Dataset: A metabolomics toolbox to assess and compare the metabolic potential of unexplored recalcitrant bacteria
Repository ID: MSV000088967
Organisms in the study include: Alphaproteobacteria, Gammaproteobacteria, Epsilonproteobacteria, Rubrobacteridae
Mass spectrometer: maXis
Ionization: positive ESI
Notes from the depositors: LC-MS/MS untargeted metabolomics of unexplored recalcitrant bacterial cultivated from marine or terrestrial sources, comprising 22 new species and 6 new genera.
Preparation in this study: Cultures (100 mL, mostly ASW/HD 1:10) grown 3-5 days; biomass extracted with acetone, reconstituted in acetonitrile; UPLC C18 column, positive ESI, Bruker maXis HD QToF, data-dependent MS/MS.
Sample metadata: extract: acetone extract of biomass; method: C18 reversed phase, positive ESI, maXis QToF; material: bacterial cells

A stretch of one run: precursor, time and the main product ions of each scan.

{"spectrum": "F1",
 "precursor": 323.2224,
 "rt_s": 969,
 "mz": [239.1649, 253.1806, 265.1808, 266.1838, 323.2233],
 "ab": [28, 32, 100, 16, 13]}

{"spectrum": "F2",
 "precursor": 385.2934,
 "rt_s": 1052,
 "mz": [105.0703, 148.1127, 369.2783, 385.2938],
 "ab": [3, 5, 3, 100]}

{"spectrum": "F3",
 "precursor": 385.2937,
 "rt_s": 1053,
 "mz": [105.0704, 148.1129, 369.2791, 385.2940],
 "ab": [1, 4, 1, 100]}

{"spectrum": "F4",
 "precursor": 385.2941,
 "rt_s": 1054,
 "mz": [105.0702, 148.1126, 369.2792, 385.2941],
 "ab": [1, 4, 2, 100]}

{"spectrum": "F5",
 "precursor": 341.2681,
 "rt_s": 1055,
 "mz": [296.2961, 297.2989, 322.2759, 341.2678],
 "ab": [26, 7, 5, 100]}

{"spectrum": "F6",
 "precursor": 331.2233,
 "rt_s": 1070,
 "mz": [62.9818, 104.9929, 331.2236],
 "ab": [16, 12, 100]}

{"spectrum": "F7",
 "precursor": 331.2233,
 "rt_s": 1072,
 "mz": [62.9818, 104.9928, 331.2234],
 "ab": [17, 12, 100]}

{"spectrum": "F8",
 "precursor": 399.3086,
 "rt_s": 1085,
 "mz": [144.0812, 149.0240, 331.2244, 399.3098],
 "ab": [34, 4, 7, 100]}

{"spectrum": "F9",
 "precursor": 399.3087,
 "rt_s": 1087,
 "mz": [144.0812, 399.3091],
 "ab": [29, 100]}

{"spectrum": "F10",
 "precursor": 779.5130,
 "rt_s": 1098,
 "mz": [184.0747, 719.6320, 777.6699, 779.5137],
 "ab": [8, 7, 3, 100]}

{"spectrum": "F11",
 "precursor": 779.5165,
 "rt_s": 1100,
 "mz": [184.0741, 719.6309, 720.6337, 779.5138],
 "ab": [8, 5, 3, 100]}

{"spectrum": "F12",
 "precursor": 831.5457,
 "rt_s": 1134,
 "mz": [765.4665, 831.5452],
 "ab": [3, 100]}

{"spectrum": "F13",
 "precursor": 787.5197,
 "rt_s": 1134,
 "mz": [182.0585, 195.0033, 240.0998, 549.4879, 787.5200],
 "ab": [3, 2, 2, 2, 100]}

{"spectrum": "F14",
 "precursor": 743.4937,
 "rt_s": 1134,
 "mz": [195.0036, 549.4918, 575.5060, 743.4933],
 "ab": [19, 1, 3, 100]}

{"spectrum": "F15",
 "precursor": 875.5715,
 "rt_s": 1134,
 "mz": [875.5722],
 "ab": [100]}

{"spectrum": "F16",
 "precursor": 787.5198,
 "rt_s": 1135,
 "mz": [182.0591, 198.9745, 240.1001, 507.2784, 549.4901, 787.5192],
 "ab": [1, 1, 1, 1, 1, 100]}

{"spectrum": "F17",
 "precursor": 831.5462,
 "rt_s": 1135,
 "mz": [551.3038, 623.3276, 831.5449],
 "ab": [1, 1, 100]}

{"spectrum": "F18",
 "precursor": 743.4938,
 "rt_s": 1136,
 "mz": [195.0031, 549.4868, 575.5040, 743.4921],
 "ab": [6, 1, 1, 100]}

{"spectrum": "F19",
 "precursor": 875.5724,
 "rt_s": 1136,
 "mz": [595.3304, 667.3508, 875.5703],
 "ab": [1, 1, 100]}

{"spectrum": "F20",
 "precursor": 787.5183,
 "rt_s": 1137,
 "mz": [182.0583, 240.1004, 507.2796, 549.4905, 787.5192],
 "ab": [1, 1, 1, 1, 100]}

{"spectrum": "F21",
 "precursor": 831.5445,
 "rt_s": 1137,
 "mz": [551.3047, 623.3236, 831.5458],
 "ab": [1, 1, 100]}

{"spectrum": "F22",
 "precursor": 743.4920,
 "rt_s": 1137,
 "mz": [195.0035, 575.5042, 743.4930],
 "ab": [5, 1, 100]}

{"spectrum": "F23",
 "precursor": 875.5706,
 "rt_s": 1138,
 "mz": [595.3309, 667.3520, 875.5720],
 "ab": [1, 1, 100]}

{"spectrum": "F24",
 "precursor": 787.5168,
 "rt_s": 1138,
 "mz": [182.0581, 195.0033, 240.0999, 507.2790, 549.4885, 787.5188],
 "ab": [1, 1, 1, 1, 1, 100]}

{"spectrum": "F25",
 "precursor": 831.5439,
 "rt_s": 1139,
 "mz": [551.3043, 623.3269, 831.5455],
 "ab": [1, 1, 100]}

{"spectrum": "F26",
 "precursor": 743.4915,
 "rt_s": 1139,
 "mz": [195.0035, 549.4897, 571.4681, 575.5039, 743.4918],
 "ab": [9, 1, 1, 1, 100]}

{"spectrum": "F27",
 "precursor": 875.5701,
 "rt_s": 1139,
 "mz": [595.3300, 875.5713],
 "ab": [1, 100]}

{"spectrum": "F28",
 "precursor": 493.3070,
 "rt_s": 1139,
 "mz": [307.2641, 493.3069],
 "ab": [1, 100]}

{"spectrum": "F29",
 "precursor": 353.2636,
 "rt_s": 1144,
 "mz": [95.0603, 124.0633, 307.2757, 308.2794],
 "ab": [5, 10, 100, 22]}

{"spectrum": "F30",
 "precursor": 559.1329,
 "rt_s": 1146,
 "mz": [559.1328, 559.3464],
 "ab": [100, 21]}

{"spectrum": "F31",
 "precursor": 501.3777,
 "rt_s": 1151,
 "mz": [90.9763, 158.9645, 226.9523, 501.3763],
 "ab": [5, 5, 12, 100]}

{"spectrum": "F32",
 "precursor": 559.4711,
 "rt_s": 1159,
 "mz": [291.2303, 292.2334],
 "ab": [100, 16]}

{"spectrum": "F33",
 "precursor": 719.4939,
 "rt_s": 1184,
 "mz": [311.2612, 549.4885, 717.4776, 719.4939],
 "ab": [1, 2, 2, 100]}

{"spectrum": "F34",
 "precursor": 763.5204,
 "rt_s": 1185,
 "mz": [96.0813, 198.9767, 507.2763, 705.6161, 706.6159, 763.5205],
 "ab": [1, 1, 1, 1, 1, 100]}

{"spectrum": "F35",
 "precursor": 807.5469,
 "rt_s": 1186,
 "mz": [551.3069, 807.5464],
 "ab": [1, 100]}

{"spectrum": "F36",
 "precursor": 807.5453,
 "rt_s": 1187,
 "mz": [551.3038, 807.5464],
 "ab": [1, 100]}

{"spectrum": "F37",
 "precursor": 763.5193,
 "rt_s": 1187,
 "mz": [96.0809, 705.6156, 763.5201],
 "ab": [1, 1, 100]}

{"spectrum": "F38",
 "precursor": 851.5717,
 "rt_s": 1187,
 "mz": [595.3309, 851.5726],
 "ab": [1, 100]}

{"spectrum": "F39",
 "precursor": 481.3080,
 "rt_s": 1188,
 "mz": [133.0862, 283.2644, 284.2693, 481.3082],
 "ab": [1, 3, 1, 100]}

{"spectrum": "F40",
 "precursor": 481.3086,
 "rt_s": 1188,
 "mz": [89.0603, 133.0867, 283.2644, 284.2682, 481.3069],
 "ab": [1, 1, 4, 1, 100]}

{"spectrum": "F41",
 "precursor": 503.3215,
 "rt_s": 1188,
 "mz": [89.0601, 283.2639, 284.2682, 501.3043, 501.3795, 503.3206],
 "ab": [1, 4, 1, 1, 1, 100]}

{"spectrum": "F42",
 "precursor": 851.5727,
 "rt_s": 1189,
 "mz": [595.3307, 851.5721],
 "ab": [1, 100]}

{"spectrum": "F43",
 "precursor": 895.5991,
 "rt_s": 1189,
 "mz": [639.3568, 895.5986],
 "ab": [1, 100]}

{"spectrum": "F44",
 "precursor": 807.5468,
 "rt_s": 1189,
 "mz": [551.3046, 807.5455],
 "ab": [1, 100]}

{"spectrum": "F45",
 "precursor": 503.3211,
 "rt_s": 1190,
 "mz": [283.2646, 284.2669, 501.3755, 503.3201],
 "ab": [4, 1, 1, 100]}

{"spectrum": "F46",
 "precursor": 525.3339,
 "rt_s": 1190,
 "mz": [283.2642, 284.2665, 525.3332],
 "ab": [4, 1, 100]}

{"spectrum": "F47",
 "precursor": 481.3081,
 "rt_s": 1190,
 "mz": [283.2640, 284.2663, 481.3068],
 "ab": [4, 1, 100]}

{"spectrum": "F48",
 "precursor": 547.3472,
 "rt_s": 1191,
 "mz": [283.2642, 284.2675, 481.3077, 547.3461],
 "ab": [4, 1, 1, 100]}

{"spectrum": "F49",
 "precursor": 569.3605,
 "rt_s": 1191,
 "mz": [90.9772, 226.9522, 283.2642, 284.2678, 503.3192, 569.3593],
 "ab": [2, 3, 3, 1, 1, 100]}

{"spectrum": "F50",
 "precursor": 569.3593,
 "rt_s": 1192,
 "mz": [90.9765, 226.9516, 283.2638, 569.3592],
 "ab": [2, 4, 4, 100]}

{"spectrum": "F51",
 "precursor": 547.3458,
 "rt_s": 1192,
 "mz": [283.2661, 545.4003, 547.3464],
 "ab": [4, 2, 100]}

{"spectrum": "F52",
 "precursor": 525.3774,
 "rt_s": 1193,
 "mz": [525.3330, 525.3773, 525.8344],
 "ab": [14, 100, 7]}

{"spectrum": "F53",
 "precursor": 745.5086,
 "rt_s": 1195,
 "mz": [195.0039, 463.2523, 575.5059, 745.5092],
 "ab": [1, 1, 1, 100]}

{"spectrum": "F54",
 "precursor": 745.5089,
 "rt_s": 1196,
 "mz": [195.0037, 463.2530, 745.5092],
 "ab": [1, 1, 100]}

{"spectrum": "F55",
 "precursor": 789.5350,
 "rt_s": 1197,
 "mz": [507.2790, 579.3000, 789.5364],
 "ab": [1, 1, 100]}

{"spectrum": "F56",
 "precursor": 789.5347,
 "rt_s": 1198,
 "mz": [507.2798, 579.3009, 789.5365],
 "ab": [1, 1, 100]}

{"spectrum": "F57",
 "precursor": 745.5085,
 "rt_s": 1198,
 "mz": [195.0038, 745.5098],
 "ab": [1, 100]}

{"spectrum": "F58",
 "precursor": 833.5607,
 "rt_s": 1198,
 "mz": [551.3049, 623.3256, 833.5618],
 "ab": [1, 1, 100]}

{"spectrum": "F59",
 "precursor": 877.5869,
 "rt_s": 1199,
 "mz": [595.3309, 667.3521, 877.5876],
 "ab": [1, 1, 100]}

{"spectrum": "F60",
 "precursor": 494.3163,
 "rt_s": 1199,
 "mz": [89.0604, 133.0874, 309.2810, 310.2852, 494.3159],
 "ab": [1, 1, 5, 1, 100]}

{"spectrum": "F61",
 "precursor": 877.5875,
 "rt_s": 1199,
 "mz": [595.3315, 667.3517, 877.5877],
 "ab": [1, 1, 100]}

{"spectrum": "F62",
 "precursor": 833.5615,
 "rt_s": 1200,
 "mz": [551.3051, 623.3279, 833.5618],
 "ab": [1, 1, 100]}

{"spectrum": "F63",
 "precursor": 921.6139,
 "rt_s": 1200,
 "mz": [639.3578, 711.3774, 921.6132],
 "ab": [1, 1, 100]}

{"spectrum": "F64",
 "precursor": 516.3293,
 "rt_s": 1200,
 "mz": [89.0598, 133.0864, 309.2800, 310.2832, 516.3281],
 "ab": [1, 1, 5, 1, 100]}

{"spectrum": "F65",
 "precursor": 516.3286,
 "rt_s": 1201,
 "mz": [89.0601, 133.0865, 309.2803, 310.2843, 516.3284],
 "ab": [1, 1, 6, 2, 100]}

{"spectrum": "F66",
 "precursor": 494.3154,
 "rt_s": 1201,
 "mz": [89.0600, 133.0866, 309.2802, 310.2839, 494.3156],
 "ab": [1, 1, 5, 1, 100]}

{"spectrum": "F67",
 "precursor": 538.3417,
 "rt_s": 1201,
 "mz": [89.0597, 133.0862, 309.2802, 310.2830, 538.3414],
 "ab": [1, 1, 4, 1, 100]}

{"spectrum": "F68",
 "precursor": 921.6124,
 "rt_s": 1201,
 "mz": [639.3576, 711.3779, 921.6143],
 "ab": [2, 1, 100]}

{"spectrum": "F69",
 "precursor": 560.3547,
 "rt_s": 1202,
 "mz": [89.0601, 133.0864, 309.2799, 310.2831, 494.3146, 560.3545],
 "ab": [1, 1, 5, 1, 1, 100]}

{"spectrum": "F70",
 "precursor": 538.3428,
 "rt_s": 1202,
 "mz": [89.0600, 133.0869, 309.2808, 310.2840, 538.3418],
 "ab": [1, 1, 6, 2, 100]}

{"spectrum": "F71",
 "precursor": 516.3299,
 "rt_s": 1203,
 "mz": [89.0598, 133.0862, 309.2801, 310.2834, 516.3287],
 "ab": [1, 1, 5, 1, 100]}

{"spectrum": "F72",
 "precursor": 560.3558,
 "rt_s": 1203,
 "mz": [89.0599, 133.0863, 309.2797, 310.2829, 560.3537],
 "ab": [1, 1, 4, 1, 100]}

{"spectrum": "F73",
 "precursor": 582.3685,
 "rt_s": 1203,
 "mz": [89.0596, 133.0863, 309.2798, 310.2833, 516.3282, 516.8295, 582.3669],
 "ab": [1, 1, 4, 1, 1, 1, 100]}

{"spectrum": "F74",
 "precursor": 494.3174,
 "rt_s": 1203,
 "mz": [89.0597, 133.0862, 309.2796, 310.2823, 494.3144],
 "ab": [1, 1, 4, 1, 100]}
